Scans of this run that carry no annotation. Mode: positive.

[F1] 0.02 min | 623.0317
269.9332:5 287.9463:6 289.9436:7 290.9261:5 291.9416:5 331.9529:13 333.9500:5 351.9592:8 353.9538:5 373.9655:5 393.9691:25 413.9738:15 415.9698:13 455.9886:24 457.9798:7 475.9932:24 477.9896:43 478.9775:7 540.0074:99 541.0044:10 558.0162:33 623.0309:100

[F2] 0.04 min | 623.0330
269.9342:5 287.9444:5 289.9417:9 291.9378:5 331.9528:13 333.9470:4 349.9625:5 351.9532:7 353.9592:5 393.9702:22 395.9738:6 413.9737:15 415.9725:13 455.9874:19 457.9848:8 475.9929:22 477.9885:39 478.9781:6 540.0047:95 541.0099:14 558.0168:33 623.0331:100

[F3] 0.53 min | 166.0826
102.0446:3 103.0482:80 104.0548:12 119.0673:4 120.0749:100 121.0796:25

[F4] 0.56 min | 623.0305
125.9859:6 245.9355:4 269.9335:6 287.9471:5 289.9416:10 311.9487:4 331.9529:13 351.9567:9 353.9529:6 373.9673:5 393.9694:23 413.9733:13 415.9757:14 455.9879:26 457.9886:8 475.9915:24 477.9898:45 478.9858:5 540.0062:100 541.0073:13 558.0192:33 623.0325:93

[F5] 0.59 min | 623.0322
287.9467:6 289.9407:7 290.9260:5 291.9369:4 311.9466:4 331.9547:13 333.9508:5 351.9612:9 373.9580:5 393.9700:24 395.9717:5 413.9746:13 415.9723:18 455.9858:21 457.9828:8 475.9930:23 477.9913:43 478.9782:5 540.0069:100 541.0078:12 558.0137:33 623.0344:86

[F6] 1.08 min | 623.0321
125.9877:4 269.9350:4 289.9424:8 290.9246:5 291.9370:5 329.9564:4 331.9509:12 351.9601:9 353.9549:4 393.9694:22 395.9607:5 413.9800:12 415.9693:12 455.9853:21 457.9802:5 475.9924:20 477.9876:38 478.9811:5 540.0053:100 541.0107:12 558.0199:31 623.0308:94

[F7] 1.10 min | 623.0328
125.9874:5 204.9732:5 287.9427:6 289.9447:11 290.9228:6 291.9391:6 329.9571:6 331.9514:13 351.9596:11 353.9558:6 393.9700:29 413.9741:18 415.9737:21 455.9876:25 457.9734:7 475.9920:27 477.9879:42 540.0067:100 541.0085:14 558.0181:38 559.0205:6 623.0319:97

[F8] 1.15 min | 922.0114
301.1321:16 421.2494:6 790.0238:6 922.0098:100

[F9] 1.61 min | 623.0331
125.9862:6 289.9453:9 290.9247:5 291.9356:5 331.9551:16 351.9596:10 353.9555:5 373.9620:6 393.9688:24 395.9680:7 413.9783:13 415.9721:16 455.9870:24 457.9816:7 475.9936:25 477.9897:41 478.9830:5 540.0054:100 541.0162:12 558.0217:38 559.0209:5 623.0330:96

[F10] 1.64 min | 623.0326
245.9355:4 287.9468:4 289.9388:9 290.9286:5 329.9593:5 331.9542:13 349.9546:5 351.9596:10 353.9536:5 393.9721:24 413.9761:14 415.9705:16 455.9880:24 457.9813:6 475.9928:23 477.9897:50 478.9842:4 540.0071:99 541.0117:14 558.0175:33 559.0176:5 623.0316:100

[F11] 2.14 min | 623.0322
204.9685:4 287.9429:4 289.9411:7 290.9248:5 331.9531:15 351.9629:7 353.9498:4 373.9625:5 391.9737:5 393.9680:23 395.9635:4 413.9766:16 415.9729:17 455.9910:19 457.9814:7 475.9930:26 477.9861:38 478.9845:5 540.0040:100 541.0096:15 558.0186:38 623.0338:98

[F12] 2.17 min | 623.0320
269.9361:6 287.9475:5 289.9406:7 290.9205:4 309.9513:4 331.9489:10 333.9497:5 351.9563:9 353.9573:7 393.9696:28 411.9785:5 413.9732:15 415.9737:18 455.9872:20 457.9856:7 475.9933:24 477.9880:39 478.9812:4 540.0060:100 541.0067:15 558.0195:30 623.0333:89

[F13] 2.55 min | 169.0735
107.0632:2 115.0488:13 116.0543:5 142.0588:5 169.0715:100

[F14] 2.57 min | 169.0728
106.9580:1 115.0477:13 116.0514:4 140.0447:1 142.0566:4 143.0405:1 169.0734:100

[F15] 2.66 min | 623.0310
287.9469:5 289.9414:9 290.9247:5 291.9366:5 331.9498:14 333.9513:5 351.9595:10 353.9499:7 373.9664:8 393.9686:22 413.9745:15 415.9710:16 455.9892:17 457.9833:10 475.9967:26 477.9874:38 478.9886:5 540.0057:100 541.0058:12 558.0161:33 559.0203:6 623.0308:91

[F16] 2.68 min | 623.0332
245.9345:5 269.9361:5 287.9496:5 289.9404:10 331.9534:17 333.9479:5 351.9591:10 353.9579:6 373.9679:5 393.9707:24 413.9780:20 415.9686:14 455.9868:22 457.9799:7 475.9921:27 477.9883:41 478.9748:4 495.9941:5 540.0042:100 541.0091:12 558.0159:36 623.0326:95

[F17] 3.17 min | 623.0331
247.9320:6 287.9454:5 289.9422:8 290.9187:5 291.9371:5 331.9501:12 333.9417:6 351.9576:12 353.9509:5 393.9702:29 411.9717:5 413.9786:20 415.9708:13 455.9895:22 457.9822:7 475.9928:26 477.9884:44 478.9836:5 540.0054:100 541.0098:13 558.0163:35 623.0334:90

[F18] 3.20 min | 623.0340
204.9744:5 269.9373:6 289.9384:7 290.9288:6 291.9381:5 311.9464:5 329.9536:5 331.9513:13 351.9604:11 373.9639:5 393.9710:29 413.9766:16 415.9734:15 455.9843:21 457.9830:7 475.9933:26 477.9925:37 478.9793:5 540.0052:100 541.0089:16 558.0188:35 623.0340:86

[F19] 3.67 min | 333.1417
99.0367:7 142.0450:8 198.0757:7 205.0915:7 209.1040:7 210.0841:7 213.0947:17 214.1037:14 225.0457:10 226.0724:38 227.0801:9 227.1149:19 228.1128:10 229.0896:13 240.0895:24 241.0255:9 241.0976:100 242.1044:14 255.1104:38 256.1132:13 268.0955:7 283.0981:23

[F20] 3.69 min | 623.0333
269.9329:5 289.9445:8 290.9251:5 291.9291:5 311.9541:5 331.9527:13 351.9542:9 353.9534:6 373.9640:5 393.9689:25 395.9613:5 413.9769:15 415.9718:14 455.9843:20 457.9850:9 475.9931:22 477.9883:40 478.9846:6 540.0048:100 541.0092:12 558.0182:37 623.0331:88

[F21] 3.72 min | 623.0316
269.9331:6 289.9422:7 291.9360:5 311.9442:5 331.9514:10 351.9578:9 353.9541:5 373.9662:5 393.9700:26 395.9648:5 413.9736:12 415.9718:16 455.9879:21 457.9803:8 475.9950:21 477.9886:36 478.9787:6 540.0063:96 541.0049:13 558.0188:33 559.0176:7 623.0308:100

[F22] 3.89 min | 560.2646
213.1176:100 331.2199:92

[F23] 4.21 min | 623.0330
204.9685:5 269.9353:5 289.9424:9 290.9279:5 291.9379:7 329.9557:5 331.9522:16 351.9603:10 353.9504:7 393.9702:24 395.9715:6 413.9747:15 415.9736:16 455.9858:23 457.9813:6 475.9892:26 477.9888:41 540.0074:100 541.0102:14 558.0181:32 559.0186:5 623.0317:85

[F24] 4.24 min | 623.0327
204.9713:7 287.9433:6 290.9210:6 329.9567:7 331.9505:16 349.9656:6 351.9546:9 353.9581:6 373.9629:7 393.9695:25 395.9663:7 413.9772:21 415.9704:16 455.9875:23 457.9853:8 475.9908:24 477.9889:45 478.9890:6 540.0060:100 541.0046:16 558.0163:35 623.0341:99

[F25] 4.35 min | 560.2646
118.0273:3 140.0697:4 161.8355:3 169.9885:5 210.1229:3 211.9950:3 235.1216:3 236.1410:3 377.1755:3 560.2642:100

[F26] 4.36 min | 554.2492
119.0823:5 147.9930:9 148.0749:6 150.0645:5 159.1160:5 170.0474:7 171.1120:7 174.1234:6 181.9724:7 197.0762:9 199.9736:6 241.9915:5 284.0503:6 302.1400:6 373.1301:5 377.2271:7 380.2778:5 442.1317:5 502.2929:6 536.2440:12 537.8978:5 554.2410:100

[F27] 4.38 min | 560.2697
133.0945:3 178.9314:3 179.1065:5 206.1608:5 236.1616:4 253.1170:4 268.9607:3 272.1151:4 322.0973:4 558.2378:4 560.2650:100

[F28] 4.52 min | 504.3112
126.0152:29 128.0124:19 148.0048:17 161.1275:18 162.1292:16 176.1490:19 185.1253:19 190.1623:29 201.1622:50 202.1619:53 208.0642:43 209.0611:20 210.0638:16 215.1794:45 216.1766:27 229.1551:19 262.1050:19 322.2609:23 339.2655:26 340.2707:43 465.2837:100 466.2832:41

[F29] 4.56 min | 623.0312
289.9402:7 290.9284:4 291.9357:4 331.9533:14 351.9593:9 352.9460:4 353.9556:4 393.9685:19 395.9645:5 413.9766:13 415.9719:14 455.9866:18 457.9836:6 475.9936:21 477.9875:35 478.9885:6 539.8840:4 540.0053:95 541.0055:11 558.0169:34 559.0283:4 623.0318:100

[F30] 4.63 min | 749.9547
339.2664:4 464.2810:100 465.2841:30 466.2809:9 482.2921:12 483.2981:4

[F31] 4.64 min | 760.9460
147.9995:3 339.2643:4 464.2817:100 465.2860:30 466.2770:9 482.2937:12 483.2931:3 486.2665:26 487.2637:6 488.2712:4 504.2746:30 505.2787:10 522.1995:5 522.2847:63 523.2890:19 524.2865:6

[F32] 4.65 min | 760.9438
148.0004:3 339.2616:3 464.1504:4 464.2819:100 465.2846:31 466.2782:6 482.2912:12 486.2619:24 487.2646:8 488.2621:3 500.3020:4 504.2725:25 505.2852:8 522.2854:61 523.2891:19 524.2816:8

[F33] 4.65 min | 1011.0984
464.1495:4 464.2804:90 465.2808:28 466.2836:11 482.2928:40 483.2946:12 484.2910:5 486.2599:5 500.3030:18 501.3050:3 504.2762:10 505.2769:4 522.2859:100 523.2897:33 524.2870:10 999.6061:7 1000.6183:6

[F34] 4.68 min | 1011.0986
464.2826:96 465.2854:25 466.2848:7 482.2894:37 483.2949:12 484.2865:4 486.2623:3 500.3010:15 501.3103:4 504.2722:14 505.2790:4 522.2861:100 523.2882:28 524.2832:10 999.5963:8 1000.6044:6

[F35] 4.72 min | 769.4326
149.1278:3 175.1394:4 201.1577:6 208.0513:6 339.2474:6 339.2706:6 464.1797:5 464.2808:100 465.2875:33 466.2812:14 482.2881:11 486.2657:27 487.2670:6 502.2265:6 503.2304:4 504.2692:25 505.2651:8 522.1628:3 522.2825:65 523.2908:8 524.2795:6 544.2617:7

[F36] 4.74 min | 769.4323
203.1760:7 208.0627:7 288.1137:6 339.2677:6 464.2819:100 465.2851:38 466.2509:6 466.2850:10 482.2984:9 483.2957:6 486.2653:25 487.2778:16 488.2531:6 500.3051:7 502.2262:9 504.2760:32 505.2892:7 520.2440:7 522.2875:98 523.2889:25 524.2825:11 544.2561:11

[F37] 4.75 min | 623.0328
287.9496:5 289.9408:8 290.9250:5 291.9365:5 331.9532:15 333.9485:5 351.9562:9 353.9592:5 393.9690:26 395.9661:5 413.9740:14 415.9706:13 455.9856:14 457.9789:6 475.9930:28 477.9879:36 478.9825:6 540.0068:100 541.0098:12 558.0145:39 559.0220:6 623.0322:88

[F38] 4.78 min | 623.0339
269.9388:6 289.9435:8 290.9229:5 329.9565:6 331.9541:13 351.9600:9 371.9702:5 373.9617:5 393.9688:25 395.9659:5 413.9764:13 415.9755:15 416.9619:5 455.9861:22 457.9766:5 475.9915:24 477.9873:37 478.9863:6 540.0063:100 541.0068:10 558.0161:35 623.0340:84

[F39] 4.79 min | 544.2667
97.0983:2 126.0159:3 145.0944:2 161.0919:2 175.1456:2 187.1427:2 201.1559:2 215.1788:2 222.0433:2 242.0034:2 252.0132:2 257.1838:2 283.2118:2 365.2894:2 369.2815:2 456.2582:2 508.3030:2 526.2544:2 527.2933:2 541.2538:3 542.2381:2 544.2670:100

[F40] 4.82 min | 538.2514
95.0662:4 126.0165:8 169.0683:4 175.1395:7 184.0760:6 217.0980:4 229.1378:5 250.1135:5 253.1949:4 279.1068:4 285.0130:4 351.3021:5 361.2463:4 440.1671:4 479.2586:4 502.2321:11 504.2831:8 519.2530:4 520.2309:32 521.2010:5 521.2426:8 538.2496:100

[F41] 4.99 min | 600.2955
103.0373:3 130.0520:4 162.0161:3 195.9700:4 202.1353:3 271.0951:3 287.1268:5 288.1396:3 465.2529:3 536.2027:4 544.2820:8 597.3073:6 598.2701:14 600.2947:100

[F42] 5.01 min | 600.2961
97.0801:2 195.9593:3 210.0891:3 217.1957:2 227.1191:5 228.1145:3 253.0961:2 269.1229:8 270.1011:2 271.1076:7 272.0996:3 272.1134:4 287.1376:18 288.1253:2 298.0043:2 544.2642:2 597.2611:2 597.3422:3 598.2192:2 598.2896:4 598.3772:2 600.2926:100

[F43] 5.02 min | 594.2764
121.0699:2 133.0963:2 162.1287:2 179.1451:3 199.9968:2 215.1694:2 255.2140:2 257.2294:2 265.1716:2 270.1009:2 383.2804:3 383.3314:5 401.3359:2 554.2060:2 558.2537:8 559.2448:3 576.1537:2 576.2722:20 577.2734:4 578.2795:2 592.4543:2 594.2760:100

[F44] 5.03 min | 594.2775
189.1556:2 199.1495:2 203.1791:2 255.2123:3 270.2251:3 327.2617:2 365.3167:2 383.2874:3 383.3299:5 401.2994:2 402.3285:2 542.2755:2 555.2504:2 558.1818:2 558.2569:8 559.2623:4 560.2397:3 576.1909:3 576.2625:22 577.1932:3 577.2661:5 594.2775:100

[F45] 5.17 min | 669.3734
133.0999:60 287.1203:49 353.3127:47 525.2457:54 622.0066:90 622.0513:100

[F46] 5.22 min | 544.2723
118.9695:51 136.0634:74 175.1288:59 202.9900:51 215.1742:56 313.1783:55 371.3173:52 463.2112:52 524.2170:52 542.2754:100

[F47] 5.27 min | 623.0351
204.9727:6 269.9365:6 289.9454:12 290.9226:6 329.9586:8 331.9513:17 351.9617:11 352.9397:5 353.9519:6 393.9709:28 395.9665:6 413.9771:20 415.9755:18 455.9879:23 457.9850:7 475.9950:29 477.9897:45 478.9802:7 540.0071:100 541.0117:13 558.0172:40 623.0300:98

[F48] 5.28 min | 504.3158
121.0945:11 126.0147:14 133.0971:11 145.0984:12 148.0001:100 148.9952:12 149.1249:13 157.1017:13 159.1124:28 175.1403:14 185.1274:11 187.1451:10 199.1429:16 201.1606:27 213.1634:24 215.1739:23 241.1933:11 250.1077:13 379.2943:10 488.2702:38 489.2914:11 504.3160:19

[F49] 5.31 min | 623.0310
125.9875:7 287.9451:6 289.9428:9 291.9389:5 331.9525:13 333.9501:5 351.9601:10 353.9526:5 393.9692:22 395.9675:6 413.9756:17 415.9694:13 455.9886:23 457.9827:7 475.9969:21 477.9880:37 478.9803:5 540.0059:100 541.0170:11 558.0159:34 559.0176:5 623.0316:95

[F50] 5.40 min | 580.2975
142.0245:1 147.9936:2 163.9030:1 184.0610:1 217.1630:1 217.1823:1 253.2026:1 544.2704:14 545.2726:7 546.2718:5 560.2419:2 561.2746:1 562.1459:2 562.2896:37 563.2065:1 563.2832:6 564.2679:4 578.1921:1 578.2728:5 580.3002:100

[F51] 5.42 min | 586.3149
163.1441:1 558.0187:1 568.2599:2 568.3173:2 569.2769:1 580.2429:1 580.3084:2 581.2181:1 581.2913:1 582.3008:1 583.2752:1 584.2988:7 586.3145:100

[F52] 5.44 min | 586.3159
107.0801:2 251.1747:1 437.1749:1 550.2825:1 558.0164:1 566.2866:1 568.2899:2 569.3073:2 570.2676:1 580.3035:2 581.2980:1 583.3096:1 584.3044:6 586.3150:100

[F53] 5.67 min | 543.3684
104.1052:5 109.0950:6 124.9860:7 133.0985:7 147.1133:6 159.1141:7 161.1303:5 175.1408:7 184.0702:100 185.0769:6 187.1423:4 189.1608:7 201.1531:7 203.1671:5 215.1747:11 243.2052:7 250.1073:7 255.2079:10 367.3324:6 381.3123:8 506.3123:11 507.3450:6

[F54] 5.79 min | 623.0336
269.9387:5 287.9474:7 289.9397:8 291.9362:6 329.9594:5 331.9546:16 333.9435:6 351.9605:16 353.9588:6 393.9664:26 395.9646:6 413.9763:19 415.9724:15 455.9889:19 457.9773:7 475.9923:25 477.9902:42 478.9897:8 540.0045:100 541.0051:12 558.0161:31 623.0330:93

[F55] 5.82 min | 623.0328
125.9848:6 269.9346:5 287.9444:6 289.9432:10 290.9249:5 291.9366:7 331.9512:15 351.9579:9 352.9384:7 353.9539:6 393.9678:25 413.9772:15 415.9689:14 455.9856:22 457.9804:6 475.9892:23 477.9890:44 478.9840:6 540.0063:100 541.0065:11 558.0150:35 623.0323:83

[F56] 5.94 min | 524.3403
135.1136:5 147.1123:7 147.9991:10 159.1112:5 161.1310:3 173.1348:3 175.1255:5 184.0096:3 184.0707:100 185.0715:12 201.1572:7 213.1572:3 215.1787:7 231.1732:5 243.2054:5 255.2084:5 287.2325:3 330.1719:7 344.1881:3 381.3156:5 506.3371:10 507.3367:3

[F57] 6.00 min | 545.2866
99.0782:4 105.0519:4 105.0632:5 107.0791:6 109.0952:6 119.0820:10 133.0945:7 142.9353:100 147.9968:19 149.1335:6 160.9439:5 175.1388:5 184.0682:9 191.0893:5 199.1331:5 201.1581:13 215.1814:6 248.0970:4 485.2718:8 506.3198:6 507.3345:8 528.3157:8

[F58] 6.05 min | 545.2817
121.0982:7 126.0533:3 133.0962:4 139.1108:6 142.8906:4 142.9340:100 142.9713:3 144.9358:6 147.9986:9 149.1262:5 184.0704:5 216.1814:4 269.2325:3 339.3104:3 371.2249:4 384.1854:3 398.2122:3 485.2705:10 507.3046:3 512.3267:3 545.2886:88

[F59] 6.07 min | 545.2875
95.0779:4 142.9361:77 146.9721:4 147.9972:13 201.1609:13 207.9977:6 227.0321:5 300.2456:4 339.3015:6 398.2184:4 459.1904:5 460.2562:5 486.2462:6 507.3191:4 540.9951:4 545.2900:100

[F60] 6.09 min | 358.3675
97.0872:13 173.0085:14 314.3406:19 340.3517:100 356.3543:15

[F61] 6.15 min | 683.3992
125.9960:2 130.0466:2 184.0687:3 199.1003:2 271.1413:2 285.1939:2 291.1252:2 414.9265:2 444.2615:2 545.2725:2 570.3270:2 586.1755:2 603.2107:2 622.0415:6 625.3403:2 625.3715:2 625.4116:4 683.3986:100

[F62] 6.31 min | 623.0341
274.9337:5 287.9462:5 289.9439:9 290.9249:5 291.9319:6 329.9588:6 331.9502:13 333.9359:5 351.9577:5 353.9419:5 373.9601:6 393.9692:24 413.9739:16 415.9701:17 455.9868:25 457.9716:7 475.9898:17 477.9897:37 540.0055:100 541.0056:13 558.0158:31 623.0325:93

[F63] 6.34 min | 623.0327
204.9742:7 287.9427:5 289.9476:5 329.9594:6 331.9545:13 333.9444:5 351.9647:8 353.9536:6 373.9652:5 393.9699:25 395.9696:6 413.9765:17 415.9667:16 455.9885:27 457.9878:7 475.9943:23 477.9893:50 478.9812:9 540.0049:100 541.0115:13 558.0183:32 623.0329:93

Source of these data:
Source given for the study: animalia
Instrument: maXis
Preparation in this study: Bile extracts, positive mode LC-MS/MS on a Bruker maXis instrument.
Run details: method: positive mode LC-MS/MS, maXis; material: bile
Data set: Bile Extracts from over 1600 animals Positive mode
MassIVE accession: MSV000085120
